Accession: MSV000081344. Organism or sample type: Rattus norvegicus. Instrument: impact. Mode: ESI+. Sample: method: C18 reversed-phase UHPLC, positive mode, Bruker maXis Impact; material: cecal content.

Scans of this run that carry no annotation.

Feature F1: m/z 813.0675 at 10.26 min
<pre>
• 99.078 [41]
• 115.073 [27]
• 117.089 [100]
• 157.103 [40]
• 157.119 [42]
• 175.130 [67]
• 186.120 [38]
• 215.142 [19]
• 233.171 [41]
• 291.209 [16]
• 313.194 [17]
• 331.203 [18]
• 389.242 [51]
• 447.283 [88]
• 448.285 [17]
• 505.326 [82]
• 506.329 [25]
• 563.367 [81]
• 564.370 [17]
• 621.406 [72]
• 622.410 [24]
• 679.449 [50]
• 680.451 [20]
• 737.490 [43]
• 756.162 [34]
• 756.485 [29]
• 756.820 [16]
• 795.523 [32]
</pre>

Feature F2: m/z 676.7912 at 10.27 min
<pre>
• 87.042 [39]
• 89.058 [82]
• 115.074 [49]
• 117.088 [100]
• 133.084 [48]
• 157.121 [47]
• 175.129 [78]
• 177.110 [45]
• 233.174 [38]
• 313.194 [30]
• 389.243 [42]
• 395.244 [33]
• 417.256 [28]
• 419.247 [28]
• 432.261 [28]
• 447.283 [60]
• 454.276 [28]
• 463.286 [31]
• 491.308 [59]
• 505.327 [46]
• 521.321 [29]
• 563.361 [36]
• 607.390 [35]
• 621.404 [36]
• 637.402 [29]
• 667.413 [28]
• 673.434 [42]
• 673.767 [50]
</pre>

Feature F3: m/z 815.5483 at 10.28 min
<pre>
• 99.079 [5]
• 117.089 [7]
• 157.102 [5]
• 157.119 [4]
• 175.131 [8]
• 186.120 [6]
• 215.140 [3]
• 233.171 [6]
• 313.192 [3]
• 331.203 [3]
• 371.231 [2]
• 389.246 [7]
• 447.284 [8]
• 448.293 [2]
• 505.322 [11]
• 506.331 [3]
• 563.365 [5]
• 564.374 [4]
• 621.405 [9]
• 622.409 [3]
• 679.450 [7]
• 680.454 [2]
• 737.487 [5]
• 738.495 [3]
• 756.501 [3]
• 756.820 [2]
• 795.526 [4]
• 815.546 [100]
</pre>

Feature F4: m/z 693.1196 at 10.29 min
<pre>
• 87.042 [5]
• 108.083 [3]
• 117.089 [7]
• 133.085 [5]
• 157.119 [5]
• 175.130 [11]
• 177.107 [3]
• 186.121 [3]
• 190.897 [4]
• 233.170 [4]
• 313.189 [5]
• 349.178 [8]
• 380.232 [3]
• 389.246 [8]
• 429.267 [3]
• 438.275 [3]
• 447.284 [8]
• 476.285 [5]
• 505.321 [9]
• 563.367 [9]
• 564.364 [3]
• 581.341 [3]
• 621.402 [4]
• 639.372 [4]
• 665.437 [3]
• 679.452 [5]
• 691.456 [3]
• 693.116 [100]
</pre>

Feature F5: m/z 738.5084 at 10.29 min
<pre>
• 87.038 [35]
• 99.079 [52]
• 108.083 [32]
• 115.073 [38]
• 117.088 [93]
• 133.085 [40]
• 157.118 [60]
• 175.129 [100]
• 186.123 [34]
• 215.140 [32]
• 374.223 [32]
• 375.225 [33]
• 389.245 [36]
• 409.259 [49]
• 433.264 [50]
• 447.286 [42]
• 460.291 [34]
• 467.301 [49]
• 489.316 [36]
• 491.307 [39]
• 496.320 [39]
• 505.323 [49]
• 607.384 [36]
• 665.429 [51]
• 723.482 [37]
• 735.461 [35]
• 736.482 [32]
• 736.808 [85]
</pre>

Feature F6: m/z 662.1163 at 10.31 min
<pre>
• 89.058 [54]
• 99.079 [46]
• 117.088 [100]
• 157.121 [48]
• 175.132 [66]
• 177.109 [38]
• 191.125 [37]
• 345.206 [35]
• 375.233 [50]
• 377.214 [35]
• 389.240 [65]
• 395.247 [42]
• 405.240 [41]
• 419.250 [34]
• 433.272 [34]
• 435.250 [44]
• 447.284 [74]
• 461.281 [47]
• 475.301 [40]
• 491.301 [39]
• 505.321 [57]
• 549.346 [45]
• 563.367 [41]
• 607.390 [42]
• 621.409 [47]
• 651.427 [36]
• 658.754 [39]
• 659.096 [64]
</pre>

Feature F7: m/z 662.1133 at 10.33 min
<pre>
• 87.042 [37]
• 89.057 [37]
• 115.072 [39]
• 117.089 [100]
• 133.084 [34]
• 157.121 [53]
• 175.128 [57]
• 233.170 [32]
• 313.191 [30]
• 374.227 [27]
• 377.204 [39]
• 389.239 [49]
• 403.238 [35]
• 432.262 [38]
• 435.247 [35]
• 438.280 [31]
• 447.279 [78]
• 448.284 [30]
• 489.315 [27]
• 505.318 [35]
• 549.351 [29]
• 551.324 [27]
• 563.358 [37]
• 607.390 [27]
• 609.368 [42]
• 621.410 [37]
• 658.751 [34]
• 659.421 [33]
</pre>

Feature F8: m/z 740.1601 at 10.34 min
<pre>
• 99.078 [20]
• 115.073 [10]
• 117.088 [34]
• 133.083 [12]
• 157.120 [13]
• 175.130 [22]
• 233.171 [16]
• 431.271 [10]
• 431.772 [13]
• 433.267 [14]
• 438.275 [9]
• 447.282 [17]
• 489.311 [17]
• 496.321 [9]
• 505.324 [9]
• 549.347 [11]
• 563.359 [11]
• 607.387 [9]
• 621.400 [12]
• 665.428 [9]
• 679.447 [12]
• 723.475 [16]
• 736.471 [10]
• 736.806 [10]
• 737.138 [10]
• 737.480 [34]
• 738.486 [11]
• 740.162 [100]
</pre>

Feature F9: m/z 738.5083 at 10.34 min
<pre>
• 87.042 [23]
• 99.079 [30]
• 108.084 [29]
• 115.074 [31]
• 117.089 [100]
• 133.083 [25]
• 157.105 [28]
• 157.118 [53]
• 175.130 [59]
• 186.123 [24]
• 233.171 [41]
• 380.241 [23]
• 431.273 [26]
• 447.287 [33]
• 460.292 [25]
• 467.809 [25]
• 489.303 [27]
• 505.323 [25]
• 525.344 [24]
• 563.365 [39]
• 607.385 [26]
• 621.402 [24]
• 665.429 [26]
• 679.446 [23]
• 723.465 [26]
• 736.142 [57]
• 736.464 [59]
• 736.805 [27]
</pre>

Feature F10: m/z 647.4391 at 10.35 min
<pre>
• 115.073 [35]
• 117.089 [100]
• 133.085 [44]
• 157.120 [26]
• 175.129 [66]
• 177.110 [38]
• 233.170 [42]
• 347.200 [34]
• 361.216 [30]
• 389.242 [58]
• 391.222 [32]
• 419.249 [28]
• 424.267 [26]
• 439.270 [33]
• 447.284 [47]
• 449.266 [34]
• 505.324 [42]
• 507.303 [36]
• 549.350 [28]
• 563.371 [36]
• 579.366 [33]
• 621.402 [39]
• 623.383 [36]
• 624.395 [27]
• 644.078 [27]
• 644.426 [52]
• 644.762 [27]
• 645.170 [35]
</pre>

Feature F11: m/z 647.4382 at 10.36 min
<pre>
• 87.040 [71]
• 99.079 [62]
• 108.083 [62]
• 115.073 [80]
• 117.086 [82]
• 133.083 [66]
• 157.121 [60]
• 175.130 [96]
• 233.168 [53]
• 351.225 [43]
• 389.246 [76]
• 391.226 [49]
• 409.250 [50]
• 410.245 [48]
• 433.265 [42]
• 447.284 [100]
• 448.283 [43]
• 463.281 [72]
• 477.296 [49]
• 491.310 [45]
• 505.317 [68]
• 526.333 [43]
• 563.363 [78]
• 565.347 [64]
• 579.367 [45]
• 621.409 [76]
• 623.378 [58]
• 644.420 [78]
</pre>

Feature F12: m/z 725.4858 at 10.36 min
<pre>
• 87.042 [10]
• 99.079 [22]
• 115.072 [11]
• 117.088 [25]
• 133.083 [10]
• 157.101 [9]
• 157.120 [12]
• 175.129 [21]
• 233.169 [18]
• 380.242 [9]
• 389.244 [17]
• 409.258 [14]
• 409.758 [12]
• 438.278 [21]
• 447.284 [20]
• 467.299 [11]
• 496.319 [10]
• 496.821 [12]
• 505.323 [13]
• 525.345 [9]
• 563.366 [15]
• 583.385 [9]
• 621.406 [18]
• 679.450 [16]
• 722.132 [13]
• 722.466 [19]
• 722.802 [11]
• 725.481 [100]
</pre>

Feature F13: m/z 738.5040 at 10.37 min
<pre>
• 87.042 [24]
• 99.078 [27]
• 108.085 [25]
• 115.073 [33]
• 117.089 [92]
• 157.120 [61]
• 175.129 [47]
• 186.123 [28]
• 233.170 [32]
• 351.217 [24]
• 389.244 [24]
• 402.257 [23]
• 409.257 [32]
• 433.266 [38]
• 438.282 [31]
• 447.279 [39]
• 491.306 [26]
• 547.356 [24]
• 549.343 [30]
• 563.362 [29]
• 607.387 [35]
• 621.403 [33]
• 665.434 [31]
• 679.453 [23]
• 723.467 [32]
• 736.134 [67]
• 736.469 [100]
• 736.807 [77]
</pre>

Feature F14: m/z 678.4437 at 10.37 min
<pre>
• 87.042 [4]
• 89.057 [4]
• 99.078 [6]
• 115.069 [3]
• 117.089 [11]
• 133.081 [4]
• 157.120 [4]
• 175.131 [4]
• 351.224 [3]
• 380.234 [3]
• 396.237 [4]
• 409.261 [4]
• 425.253 [3]
• 433.269 [4]
• 447.282 [9]
• 454.278 [4]
• 479.282 [4]
• 483.291 [3]
• 504.314 [4]
• 505.319 [6]
• 549.356 [4]
• 561.347 [4]
• 563.364 [4]
• 595.352 [4]
• 621.404 [5]
• 622.417 [3]
• 653.388 [6]
• 678.440 [100]
</pre>

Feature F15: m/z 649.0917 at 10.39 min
<pre>
• 87.043 [3]
• 99.079 [4]
• 117.088 [8]
• 133.083 [3]
• 157.120 [4]
• 175.130 [8]
• 177.106 [3]
• 233.170 [4]
• 389.238 [5]
• 391.224 [5]
• 410.255 [3]
• 410.755 [3]
• 429.279 [4]
• 433.267 [4]
• 438.278 [3]
• 439.267 [3]
• 447.283 [8]
• 467.295 [3]
• 468.290 [3]
• 491.304 [3]
• 496.321 [3]
• 497.311 [4]
• 505.323 [7]
• 563.366 [5]
• 621.401 [4]
• 623.380 [3]
• 647.423 [4]
• 649.089 [100]
</pre>

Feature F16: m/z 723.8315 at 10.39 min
<pre>
• 87.042 [27]
• 99.078 [22]
• 108.082 [26]
• 115.073 [48]
• 117.088 [100]
• 157.118 [43]
• 175.130 [89]
• 186.122 [28]
• 233.170 [45]
• 331.202 [26]
• 380.236 [32]
• 389.243 [48]
• 409.259 [30]
• 438.279 [30]
• 438.780 [26]
• 447.281 [70]
• 467.301 [49]
• 496.320 [38]
• 505.322 [54]
• 506.328 [24]
• 525.337 [29]
• 554.355 [36]
• 563.359 [59]
• 621.405 [67]
• 679.443 [79]
• 721.457 [50]
• 721.797 [60]
• 722.130 [62]
</pre>

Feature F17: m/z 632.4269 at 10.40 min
<pre>
• 87.042 [44]
• 99.077 [38]
• 115.072 [42]
• 117.088 [100]
• 157.117 [33]
• 175.128 [90]
• 186.120 [42]
• 191.126 [46]
• 233.170 [56]
• 313.194 [48]
• 347.197 [34]
• 375.225 [41]
• 389.240 [52]
• 409.255 [34]
• 417.256 [52]
• 419.253 [35]
• 446.276 [40]
• 447.281 [83]
• 475.300 [37]
• 505.323 [57]
• 521.323 [38]
• 535.332 [34]
• 563.362 [48]
• 593.370 [42]
• 616.457 [51]
• 621.407 [49]
• 629.409 [44]
• 630.077 [36]
</pre>

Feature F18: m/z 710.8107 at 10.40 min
<pre>
• 87.043 [43]
• 89.057 [36]
• 99.079 [41]
• 108.085 [54]
• 115.073 [58]
• 117.089 [92]
• 133.083 [67]
• 137.105 [26]
• 157.120 [58]
• 175.128 [100]
• 177.110 [27]
• 233.170 [35]
• 291.214 [31]
• 391.222 [38]
• 405.241 [32]
• 417.256 [28]
• 419.257 [27]
• 439.268 [30]
• 447.281 [29]
• 449.261 [30]
• 453.287 [28]
• 505.321 [34]
• 651.415 [28]
• 667.418 [27]
• 707.125 [37]
• 707.457 [70]
• 707.787 [88]
• 708.125 [63]
</pre>

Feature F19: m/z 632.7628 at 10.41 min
<pre>
• 99.078 [35]
• 115.072 [46]
• 117.088 [71]
• 157.117 [55]
• 175.127 [57]
• 186.120 [34]
• 233.171 [40]
• 313.190 [33]
• 347.197 [40]
• 388.238 [32]
• 389.244 [64]
• 405.233 [37]
• 417.259 [48]
• 431.270 [32]
• 433.267 [35]
• 438.281 [33]
• 447.283 [100]
• 448.284 [35]
• 463.274 [38]
• 475.296 [34]
• 503.308 [42]
• 505.322 [62]
• 521.324 [39]
• 563.365 [62]
• 579.352 [41]
• 607.390 [31]
• 616.460 [61]
• 621.403 [44]
</pre>

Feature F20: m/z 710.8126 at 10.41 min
<pre>
• 87.041 [37]
• 99.078 [38]
• 108.083 [24]
• 115.073 [50]
• 117.089 [100]
• 133.082 [33]
• 151.082 [21]
• 157.118 [38]
• 175.129 [62]
• 177.110 [25]
• 233.169 [39]
• 291.211 [21]
• 389.240 [22]
• 391.223 [20]
• 405.234 [20]
• 446.279 [22]
• 453.277 [20]
• 463.281 [20]
• 497.311 [19]
• 505.321 [20]
• 563.356 [21]
• 593.375 [22]
• 637.400 [19]
• 695.430 [30]
• 707.128 [30]
• 707.456 [53]
• 707.789 [48]
• 708.121 [49]
</pre>

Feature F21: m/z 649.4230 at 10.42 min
<pre>
• 99.079 [7]
• 117.088 [11]
• 157.102 [6]
• 175.130 [9]
• 186.127 [5]
• 233.171 [5]
• 333.182 [6]
• 351.222 [5]
• 371.237 [5]
• 380.242 [9]
• 381.230 [7]
• 389.236 [7]
• 391.224 [9]
• 410.250 [6]
• 438.283 [5]
• 439.267 [11]
• 447.284 [9]
• 449.263 [7]
• 468.292 [8]
• 496.322 [6]
• 505.324 [11]
• 507.307 [7]
• 563.358 [7]
• 621.404 [10]
• 623.388 [6]
• 624.383 [5]
• 647.416 [8]
• 649.423 [100]
</pre>

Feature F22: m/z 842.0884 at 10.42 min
<pre>
• 87.043 [22]
• 99.078 [26]
• 108.081 [19]
• 117.088 [81]
• 157.100 [56]
• 157.119 [57]
• 175.129 [100]
• 186.120 [55]
• 215.142 [33]
• 233.169 [61]
• 244.164 [19]
• 313.195 [18]
• 331.208 [19]
• 389.243 [58]
• 447.281 [66]
• 448.287 [21]
• 505.321 [78]
• 563.362 [62]
• 564.370 [31]
• 621.404 [74]
• 622.411 [22]
• 679.447 [69]
• 680.446 [24]
• 737.485 [56]
• 789.189 [20]
• 789.521 [23]
• 790.173 [19]
• 795.523 [39]
</pre>

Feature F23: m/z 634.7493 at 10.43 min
<pre>
• 99.077 [3]
• 115.074 [4]
• 117.087 [8]
• 157.103 [3]
• 157.120 [4]
• 175.128 [8]
• 313.196 [4]
• 331.205 [3]
• 351.216 [3]
• 380.237 [6]
• 388.237 [4]
• 389.242 [7]
• 405.234 [5]
• 409.255 [4]
• 417.763 [4]
• 446.271 [3]
• 447.281 [11]
• 448.290 [3]
• 463.272 [5]
• 475.295 [5]
• 503.309 [3]
• 505.319 [12]
• 521.315 [3]
• 563.357 [5]
• 579.361 [5]
• 616.465 [4]
• 621.404 [7]
• 634.749 [100]
</pre>

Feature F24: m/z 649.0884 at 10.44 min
<pre>
• 81.030 [3]
• 115.073 [3]
• 117.087 [10]
• 133.083 [3]
• 157.119 [6]
• 175.130 [8]
• 177.109 [6]
• 333.183 [3]
• 351.224 [3]
• 381.226 [3]
• 389.243 [5]
• 391.223 [3]
• 409.253 [4]
• 410.247 [4]
• 439.270 [3]
• 447.281 [9]
• 468.283 [4]
• 497.307 [4]
• 505.318 [6]
• 507.303 [3]
• 526.331 [4]
• 563.365 [5]
• 564.366 [3]
• 565.350 [4]
• 621.405 [6]
• 623.381 [5]
• 647.414 [4]
• 649.089 [100]
</pre>

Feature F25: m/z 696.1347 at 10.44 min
<pre>
• 81.028 [23]
• 99.077 [34]
• 115.073 [37]
• 117.089 [83]
• 133.082 [27]
• 157.119 [29]
• 175.130 [76]
• 190.898 [29]
• 233.171 [39]
• 388.240 [30]
• 389.245 [28]
• 391.226 [23]
• 405.234 [28]
• 417.257 [26]
• 419.251 [31]
• 424.264 [28]
• 447.283 [24]
• 463.273 [27]
• 468.293 [24]
• 475.291 [30]
• 477.287 [43]
• 637.394 [27]
• 651.413 [28]
• 681.427 [25]
• 692.777 [97]
• 693.113 [100]
• 693.448 [85]
• 693.782 [36]
</pre>

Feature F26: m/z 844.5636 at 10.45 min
<pre>
• 99.078 [3]
• 115.072 [2]
• 117.088 [8]
• 157.101 [5]
• 157.119 [4]
• 175.128 [7]
• 186.120 [6]
• 215.140 [3]
• 233.170 [4]
• 331.202 [3]
• 389.242 [7]
• 447.284 [10]
• 505.322 [10]
• 506.327 [2]
• 563.363 [8]
• 564.366 [3]
• 621.404 [8]
• 622.407 [3]
• 679.446 [8]
• 680.447 [3]
• 737.486 [8]
• 738.494 [2]
• 789.182 [3]
• 790.175 [3]
• 790.508 [5]
• 790.845 [3]
• 795.527 [5]
• 844.564 [100]
</pre>

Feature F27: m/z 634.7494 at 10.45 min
<pre>
• 99.078 [4]
• 117.088 [10]
• 133.083 [5]
• 157.099 [4]
• 175.129 [5]
• 186.122 [4]
• 313.192 [4]
• 347.196 [4]
• 359.211 [5]
• 389.242 [9]
• 405.240 [6]
• 409.258 [5]
• 417.253 [5]
• 417.756 [3]
• 438.278 [5]
• 446.279 [6]
• 447.282 [8]
• 463.275 [5]
• 467.300 [3]
• 475.298 [4]
• 505.324 [10]
• 521.317 [4]
• 563.366 [7]
• 579.355 [6]
• 607.385 [4]
• 621.401 [5]
• 632.412 [4]
• 634.747 [100]
</pre>

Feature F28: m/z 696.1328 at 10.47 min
<pre>
• 89.058 [43]
• 99.077 [52]
• 115.073 [87]
• 117.088 [100]
• 133.083 [60]
• 157.118 [59]
• 175.128 [98]
• 186.119 [40]
• 190.898 [55]
• 233.170 [43]
• 347.198 [35]
• 381.227 [38]
• 391.218 [42]
• 419.245 [36]
• 438.278 [34]
• 447.280 [42]
• 449.262 [36]
• 463.280 [39]
• 475.291 [35]
• 505.322 [45]
• 507.303 [43]
• 563.358 [35]
• 593.371 [38]
• 621.399 [35]
• 651.413 [37]
• 692.777 [92]
• 693.117 [88]
• 693.438 [61]
</pre>

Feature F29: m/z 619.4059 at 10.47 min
<pre>
• 117.088 [9]
• 186.119 [4]
• 233.171 [4]
• 331.945 [4]
• 351.214 [4]
• 361.211 [5]
• 389.247 [10]
• 393.963 [9]
• 413.968 [6]
• 415.964 [5]
• 438.277 [4]
• 447.282 [6]
• 448.286 [4]
• 453.284 [5]
• 455.977 [11]
• 475.983 [11]
• 477.294 [4]
• 477.979 [19]
• 482.311 [5]
• 505.321 [7]
• 535.329 [5]
• 539.993 [52]
• 540.992 [6]
• 558.004 [19]
• 563.367 [6]
• 593.371 [5]
• 616.568 [4]
• 619.404 [100]
</pre>

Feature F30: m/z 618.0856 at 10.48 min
<pre>
• 117.088 [13]
• 175.130 [14]
• 233.169 [11]
• 313.192 [11]
• 331.950 [12]
• 351.959 [12]
• 361.215 [12]
• 389.243 [16]
• 393.967 [12]
• 395.246 [9]
• 413.972 [14]
• 415.962 [11]
• 419.250 [14]
• 424.760 [8]
• 438.279 [8]
• 447.282 [16]
• 453.282 [10]
• 455.978 [13]
• 475.982 [14]
• 477.296 [14]
• 477.977 [48]
• 505.322 [19]
• 539.991 [100]
• 558.004 [37]
• 563.364 [13]
• 593.380 [10]
• 615.564 [17]
• 616.565 [14]
</pre>

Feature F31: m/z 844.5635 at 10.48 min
<pre>
• 99.077 [3]
• 115.074 [2]
• 117.088 [7]
• 157.101 [5]
• 157.117 [4]
• 175.130 [8]
• 186.120 [5]
• 233.170 [5]
• 244.160 [2]
• 331.201 [2]
• 389.242 [6]
• 447.282 [7]
• 505.323 [8]
• 563.362 [8]
• 621.407 [8]
• 622.409 [3]
• 679.444 [9]
• 737.485 [6]
• 738.490 [3]
• 788.856 [3]
• 789.189 [5]
• 789.522 [2]
• 790.171 [3]
• 790.508 [2]
• 790.847 [2]
• 791.179 [2]
• 795.533 [4]
• 844.563 [100]
</pre>

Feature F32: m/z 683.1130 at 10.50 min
<pre>
• 87.042 [3]
• 99.079 [3]
• 108.084 [3]
• 115.072 [4]
• 117.090 [8]
• 133.082 [3]
• 157.120 [3]
• 175.128 [9]
• 190.898 [4]
• 361.209 [3]
• 388.232 [3]
• 402.247 [3]
• 419.256 [4]
• 424.267 [3]
• 446.279 [3]
• 447.282 [4]
• 475.299 [3]
• 477.289 [3]
• 504.315 [3]
• 519.322 [4]
• 563.362 [3]
• 579.357 [3]
• 637.400 [3]
• 651.419 [3]
• 679.441 [4]
• 680.439 [3]
• 681.422 [5]
• 683.110 [100]
</pre>

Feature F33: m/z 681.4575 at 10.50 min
<pre>
• 87.043 [34]
• 99.078 [49]
• 115.073 [41]
• 117.088 [72]
• 133.082 [35]
• 157.119 [37]
• 175.129 [56]
• 313.198 [27]
• 361.211 [46]
• 388.230 [28]
• 389.242 [24]
• 409.256 [27]
• 432.260 [35]
• 446.781 [24]
• 447.287 [25]
• 463.282 [31]
• 477.288 [24]
• 521.317 [27]
• 549.348 [35]
• 593.372 [31]
• 651.416 [44]
• 667.409 [27]
• 678.100 [76]
• 678.432 [91]
• 678.776 [35]
• 678.933 [42]
• 679.163 [30]
• 679.443 [100]
</pre>

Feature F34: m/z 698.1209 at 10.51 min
<pre>
• 81.028 [4]
• 99.079 [6]
• 117.088 [10]
• 133.083 [8]
• 157.118 [7]
• 175.128 [6]
• 190.898 [6]
• 233.169 [6]
• 374.221 [4]
• 389.241 [8]
• 403.247 [4]
• 421.229 [4]
• 425.255 [7]
• 433.268 [5]
• 438.276 [4]
• 446.280 [5]
• 447.280 [9]
• 454.272 [5]
• 454.776 [5]
• 467.298 [4]
• 483.291 [7]
• 505.320 [8]
• 512.315 [4]
• 563.364 [8]
• 595.353 [5]
• 621.398 [9]
• 679.438 [6]
• 698.119 [100]
</pre>

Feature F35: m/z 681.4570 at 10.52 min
<pre>
• 89.057 [24]
• 99.076 [26]
• 108.083 [29]
• 115.072 [36]
• 117.088 [92]
• 133.083 [35]
• 157.102 [23]
• 157.117 [30]
• 175.129 [72]
• 190.898 [25]
• 233.170 [24]
• 389.241 [30]
• 432.261 [22]
• 433.266 [22]
• 447.282 [30]
• 475.297 [20]
• 477.292 [21]
• 505.324 [25]
• 535.330 [22]
• 563.360 [31]
• 621.402 [23]
• 665.427 [26]
• 667.403 [27]
• 678.111 [28]
• 678.439 [56]
• 678.767 [26]
• 679.177 [24]
• 679.444 [100]
</pre>

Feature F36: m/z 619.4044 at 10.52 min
<pre>
• 81.030 [2]
• 117.089 [6]
• 175.130 [3]
• 289.937 [2]
• 331.948 [4]
• 366.224 [4]
• 389.244 [6]
• 393.961 [7]
• 395.242 [2]
• 413.972 [5]
• 415.963 [7]
• 419.256 [5]
• 424.257 [4]
• 447.281 [8]
• 453.282 [3]
• 455.976 [10]
• 475.983 [7]
• 477.294 [4]
• 477.977 [18]
• 505.324 [3]
• 539.992 [42]
• 540.995 [6]
• 558.001 [14]
• 559.008 [3]
• 563.368 [4]
• 593.374 [4]
• 616.570 [4]
• 619.402 [100]
</pre>

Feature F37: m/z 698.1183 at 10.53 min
<pre>
• 81.031 [4]
• 87.041 [6]
• 115.072 [5]
• 117.089 [14]
• 133.083 [9]
• 151.081 [5]
• 175.129 [9]
• 233.170 [9]
• 331.202 [6]
• 389.239 [8]
• 409.258 [6]
• 421.226 [5]
• 425.254 [5]
• 432.258 [8]
• 438.273 [4]
• 447.283 [10]
• 454.271 [5]
• 483.293 [6]
• 491.309 [5]
• 505.323 [8]
• 519.324 [4]
• 537.312 [5]
• 541.336 [6]
• 563.363 [9]
• 621.403 [9]
• 665.431 [5]
• 679.442 [8]
• 698.120 [100]
</pre>

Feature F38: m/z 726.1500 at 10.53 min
<pre>
• 99.077 [10]
• 115.072 [7]
• 117.088 [15]
• 157.099 [7]
• 157.119 [7]
• 175.129 [14]
• 186.119 [8]
• 313.190 [8]
• 331.199 [6]
• 351.217 [8]
• 371.231 [7]
• 380.234 [8]
• 389.240 [16]
• 409.260 [13]
• 438.277 [14]
• 438.780 [8]
• 447.280 [16]
• 467.297 [12]
• 496.318 [15]
• 496.820 [7]
• 505.322 [11]
• 525.337 [9]
• 554.357 [7]
• 563.358 [11]
• 621.400 [16]
• 668.091 [6]
• 679.443 [14]
• 726.148 [100]
</pre>

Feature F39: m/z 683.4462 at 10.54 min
<pre>
• 87.042 [6]
• 89.057 [3]
• 99.078 [4]
• 115.071 [5]
• 117.088 [10]
• 133.085 [4]
• 151.082 [5]
• 157.119 [5]
• 175.130 [5]
• 190.897 [5]
• 233.169 [4]
• 375.226 [5]
• 377.204 [4]
• 389.244 [5]
• 403.739 [4]
• 432.259 [5]
• 439.772 [4]
• 447.281 [11]
• 461.283 [5]
• 491.305 [3]
• 505.324 [5]
• 519.320 [3]
• 563.356 [4]
• 621.407 [4]
• 665.418 [4]
• 667.411 [4]
• 679.446 [5]
• 683.443 [100]
</pre>

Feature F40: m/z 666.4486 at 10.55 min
<pre>
• 87.040 [45]
• 89.058 [27]
• 99.078 [56]
• 115.072 [48]
• 117.088 [83]
• 133.083 [40]
• 157.119 [42]
• 175.131 [47]
• 389.242 [35]
• 395.240 [26]
• 439.271 [28]
• 446.276 [36]
• 447.282 [39]
• 453.282 [32]
• 477.292 [30]
• 491.307 [30]
• 504.316 [27]
• 505.326 [28]
• 507.305 [29]
• 535.333 [41]
• 563.355 [27]
• 593.373 [28]
• 621.399 [28]
• 637.404 [34]
• 651.415 [33]
• 663.428 [77]
• 663.765 [100]
• 664.097 [59]
</pre>

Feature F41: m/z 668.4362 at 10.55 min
<pre>
• 87.041 [4]
• 89.057 [3]
• 99.079 [3]
• 115.073 [4]
• 117.088 [7]
• 133.082 [4]
• 157.119 [3]
• 175.128 [6]
• 361.211 [2]
• 388.236 [3]
• 389.238 [3]
• 395.243 [3]
• 419.249 [3]
• 447.278 [4]
• 468.288 [3]
• 477.294 [3]
• 491.310 [2]
• 504.319 [3]
• 505.319 [3]
• 521.317 [3]
• 535.328 [3]
• 563.361 [3]
• 593.372 [2]
• 607.388 [2]
• 623.399 [3]
• 665.430 [3]
• 666.930 [5]
• 668.433 [100]
</pre>

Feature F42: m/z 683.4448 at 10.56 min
<pre>
• 81.029 [3]
• 99.078 [9]
• 117.088 [8]
• 133.082 [6]
• 151.082 [4]
• 175.127 [7]
• 190.897 [4]
• 371.229 [3]
• 374.217 [5]
• 377.203 [5]
• 389.245 [4]
• 409.257 [4]
• 432.263 [4]
• 435.246 [4]
• 438.279 [4]
• 447.280 [6]
• 461.276 [4]
• 467.294 [4]
• 490.301 [7]
• 505.320 [4]
• 519.318 [4]
• 563.361 [4]
• 577.370 [3]
• 621.405 [6]
• 667.401 [5]
• 679.442 [5]
• 681.426 [5]
• 683.443 [100]
</pre>

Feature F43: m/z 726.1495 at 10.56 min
<pre>
• 117.088 [14]
• 157.100 [7]
• 157.120 [8]
• 175.129 [13]
• 186.122 [8]
• 233.169 [9]
• 313.190 [6]
• 351.217 [7]
• 380.236 [11]
• 389.243 [15]
• 409.257 [16]
• 409.758 [9]
• 438.279 [18]
• 438.780 [9]
• 447.281 [15]
• 467.296 [23]
• 496.318 [11]
• 505.322 [10]
• 525.335 [8]
• 554.359 [11]
• 563.363 [13]
• 621.405 [14]
• 668.098 [10]
• 668.435 [10]
• 668.765 [8]
• 679.441 [13]
• 680.445 [7]
• 726.150 [100]
</pre>

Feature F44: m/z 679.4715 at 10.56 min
<pre>
• 87.042 [31]
• 99.078 [38]
• 117.087 [100]
• 133.081 [42]
• 151.082 [32]
• 157.119 [41]
• 175.128 [63]
• 177.107 [34]
• 233.172 [36]
• 377.204 [34]
• 389.240 [56]
• 432.261 [46]
• 433.260 [34]
• 435.245 [34]
• 439.268 [32]
• 447.285 [68]
• 461.277 [34]
• 467.304 [32]
• 490.296 [34]
• 491.302 [37]
• 505.324 [72]
• 551.329 [30]
• 563.361 [36]
• 609.367 [34]
• 621.397 [36]
• 667.407 [32]
• 677.431 [82]
• 677.762 [72]
</pre>

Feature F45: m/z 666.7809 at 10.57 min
<pre>
• 89.058 [31]
• 99.077 [42]
• 108.084 [35]
• 115.071 [63]
• 117.088 [100]
• 133.081 [58]
• 157.119 [39]
• 175.129 [97]
• 233.170 [44]
• 389.241 [61]
• 405.235 [42]
• 410.252 [43]
• 419.251 [33]
• 431.265 [37]
• 433.265 [37]
• 439.266 [35]
• 446.275 [32]
• 447.281 [55]
• 463.277 [32]
• 468.289 [32]
• 491.306 [32]
• 497.309 [42]
• 505.321 [65]
• 563.366 [41]
• 565.338 [32]
• 621.404 [68]
• 663.429 [64]
• 663.763 [44]
</pre>

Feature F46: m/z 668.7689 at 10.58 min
<pre>
• 89.057 [3]
• 99.077 [5]
• 115.073 [4]
• 117.087 [7]
• 133.083 [5]
• 157.118 [4]
• 175.127 [6]
• 177.107 [4]
• 380.239 [4]
• 389.242 [4]
• 391.218 [3]
• 409.254 [3]
• 410.251 [4]
• 417.251 [3]
• 431.262 [3]
• 433.265 [4]
• 438.270 [4]
• 439.273 [4]
• 447.280 [7]
• 468.289 [4]
• 491.305 [3]
• 497.310 [4]
• 505.326 [6]
• 563.361 [8]
• 621.399 [7]
• 637.391 [4]
• 666.932 [5]
• 668.768 [100]
</pre>

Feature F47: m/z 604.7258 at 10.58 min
<pre>
• 99.079 [3]
• 108.087 [2]
• 117.089 [3]
• 175.130 [2]
• 331.196 [3]
• 373.231 [3]
• 373.734 [2]
• 375.223 [3]
• 389.242 [5]
• 402.254 [2]
• 409.255 [4]
• 431.269 [4]
• 431.772 [2]
• 433.269 [4]
• 438.276 [2]
• 447.283 [6]
• 460.294 [2]
• 489.305 [2]
• 491.305 [4]
• 503.305 [2]
• 505.319 [5]
• 506.322 [2]
• 549.345 [2]
• 550.356 [2]
• 563.361 [4]
• 601.514 [2]
• 604.727 [100]
</pre>

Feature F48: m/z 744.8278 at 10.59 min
<pre>
• 87.041 [26]
• 89.057 [24]
• 99.078 [44]
• 115.074 [38]
• 117.088 [95]
• 133.082 [46]
• 157.118 [63]
• 175.129 [89]
• 177.108 [39]
• 233.168 [30]
• 283.171 [26]
• 403.233 [23]
• 410.245 [24]
• 419.256 [24]
• 425.252 [23]
• 439.272 [29]
• 461.273 [23]
• 512.310 [23]
• 519.316 [29]
• 595.355 [23]
• 605.382 [24]
• 609.374 [32]
• 653.389 [26]
• 725.459 [35]
• 741.154 [100]
• 741.485 [55]
• 741.814 [93]
• 742.152 [32]
</pre>

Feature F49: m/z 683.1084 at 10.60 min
<pre>
• 99.077 [4]
• 117.087 [6]
• 133.084 [3]
• 151.081 [3]
• 157.101 [3]
• 175.130 [3]
• 190.898 [3]
• 233.168 [4]
• 313.189 [3]
• 374.218 [4]
• 377.203 [4]
• 389.242 [4]
• 403.241 [3]
• 409.255 [3]
• 432.258 [4]
• 435.247 [3]
• 447.277 [6]
• 461.284 [4]
• 505.320 [5]
• 548.345 [3]
• 563.361 [5]
• 609.370 [4]
• 621.401 [6]
• 667.405 [4]
• 679.444 [6]
• 680.445 [3]
• 681.430 [3]
• 683.107 [100]
</pre>

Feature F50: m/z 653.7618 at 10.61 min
<pre>
• 87.043 [3]
• 99.078 [5]
• 108.083 [3]
• 117.087 [9]
• 157.118 [5]
• 175.131 [4]
• 347.196 [3]
• 366.224 [3]
• 375.231 [6]
• 389.240 [7]
• 409.260 [4]
• 417.259 [3]
• 419.250 [4]
• 433.270 [4]
• 438.281 [4]
• 446.275 [5]
• 447.282 [10]
• 460.292 [3]
• 463.270 [3]
• 475.294 [4]
• 477.297 [3]
• 504.313 [3]
• 505.317 [5]
• 521.305 [3]
• 563.365 [5]
• 579.357 [4]
• 651.407 [3]
• 653.758 [100]
</pre>

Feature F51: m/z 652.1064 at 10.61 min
<pre>
• 87.041 [32]
• 99.078 [46]
• 115.071 [36]
• 117.088 [84]
• 157.119 [36]
• 175.129 [58]
• 233.167 [44]
• 375.228 [31]
• 388.233 [31]
• 389.242 [51]
• 405.234 [68]
• 409.254 [33]
• 419.250 [33]
• 433.266 [33]
• 446.279 [49]
• 447.282 [100]
• 463.274 [48]
• 491.306 [33]
• 505.317 [71]
• 521.309 [29]
• 535.330 [30]
• 563.358 [45]
• 579.357 [36]
• 621.403 [44]
• 637.402 [55]
• 648.750 [45]
• 649.084 [30]
• 649.413 [62]
</pre>
